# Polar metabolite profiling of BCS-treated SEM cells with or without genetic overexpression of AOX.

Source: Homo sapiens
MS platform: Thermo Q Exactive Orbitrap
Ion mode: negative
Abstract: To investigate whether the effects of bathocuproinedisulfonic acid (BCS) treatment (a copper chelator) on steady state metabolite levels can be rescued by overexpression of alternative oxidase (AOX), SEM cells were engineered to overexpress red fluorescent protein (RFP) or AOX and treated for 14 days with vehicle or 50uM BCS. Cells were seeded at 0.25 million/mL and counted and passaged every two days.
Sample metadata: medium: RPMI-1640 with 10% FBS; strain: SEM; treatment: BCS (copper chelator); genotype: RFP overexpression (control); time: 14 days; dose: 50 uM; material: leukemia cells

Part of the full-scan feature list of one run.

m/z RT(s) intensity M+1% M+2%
154.003 718 7.1e4 - -
103.004 718 6.5e4 - -
186.005 720 2.2e5 - -
463.003 720 1.4e5 - -
174.937 720 5.9e4 - -
397.966 721 5.9e4 - -
293.051 722 1.2e5 - -
142.015 722 9.6e4 - -
100.986 722 7.8e4 - -
317.936 722 6.8e4 - -
322.078 722 6.5e4 - -
92.025 722 6.2e4 - -
173.118 722 6.2e4 - -
366.040 723 8.6e4 - -
129.019 723 1.1e6 - -
482.961 723 1.1e6 12 4
442.017 723 5.0e5 12 2
87.009 723 3.7e5 - -
123.009 723 3.7e5 - -
504.930 723 3.5e5 25 -
125.024 723 2.8e5 - -
362.084 723 1.4e5 - -
111.020 723 7.9e4 - -
155.108 723 7.1e4 - -
216.015 725 8.6e5 9 -
115.076 725 7.8e5 8 -
365.036 725 6.8e5 - -
124.017 725 5.8e5 9 -
251.962 725 1.7e5 34 -
402.995 725 8.4e4 - -
163.113 725 7.4e4 - -
187.061 725 6.1e4 - -
112.988 726 3.6e5 - -
351.057 726 2.8e5 10 -
367.052 726 1.9e5 11 -
372.971 726 1.6e5 14 -
363.038 726 9.8e4 - -
116.035 726 9.4e4 - -
359.043 726 9.0e4 - -
257.981 726 7.0e4 - -
375.038 726 6.0e4 - -
385.063 726 5.8e4 - -
233.030 726 5.6e4 - -
290.967 727 1.6e5 - -
111.009 728 8.3e5 - -
207.015 728 2.6e5 - -
294.994 728 9.6e4 - -
167.038 728 6.8e4 - -
258.921 728 6.5e4 - -
228.205 728 6.3e4 - -
163.025 729 1.8e5 - -
281.249 731 9.9e4 - -
90.971 731 9.7e4 - -
259.961 731 9.4e4 - -
223.134 731 7.7e4 - -
310.988 731 5.8e4 - -
338.989 732 5.4e5 9 1
205.160 732 1.4e5 - -
277.056 732 1.1e5 - -
269.248 732 1.1e5 - -
253.944 732 8.7e4 - -
299.044 732 8.0e4 - -
221.082 732 7.7e4 - -
229.976 732 7.1e4 - -
197.907 734 1.7e5 - -
249.171 734 1.0e5 - -
360.971 734 9.5e4 - -
307.212 734 7.5e4 - -
317.946 734 6.5e4 - -
286.919 735 2.5e5 - -
123.994 735 2.5e5 - -
109.999 735 1.9e5 - -
277.144 735 1.9e5 - -
325.184 735 1.4e5 - -
166.040 735 1.3e5 - -
534.857 735 8.0e4 - -
339.056 735 7.3e4 - -
458.902 737 3.3e5 - -
219.968 737 7.4e5 - -
154.996 737 5.7e5 - -
139.994 737 4.0e5 - -
87.009 737 3.5e5 - -
154.994 737 3.3e5 - -
201.981 737 2.4e5 - -
275.964 737 2.3e5 5 -
639.941 737 2.1e5 17 10
125.007 737 2.0e5 - -
229.959 737 2.0e5 - -
460.900 737 1.6e5 - -
227.021 737 1.2e5 - -
241.145 737 1.0e5 - -
440.945 737 1.0e5 - -
434.935 737 1.0e5 - -
253.002 737 9.4e4 - -
136.994 738 9.8e5 - -
135.986 738 8.6e5 - -
168.984 738 8.5e5 - -
138.986 738 7.1e5 - -
107.991 738 4.6e5 - -
126.986 738 2.1e5 - -
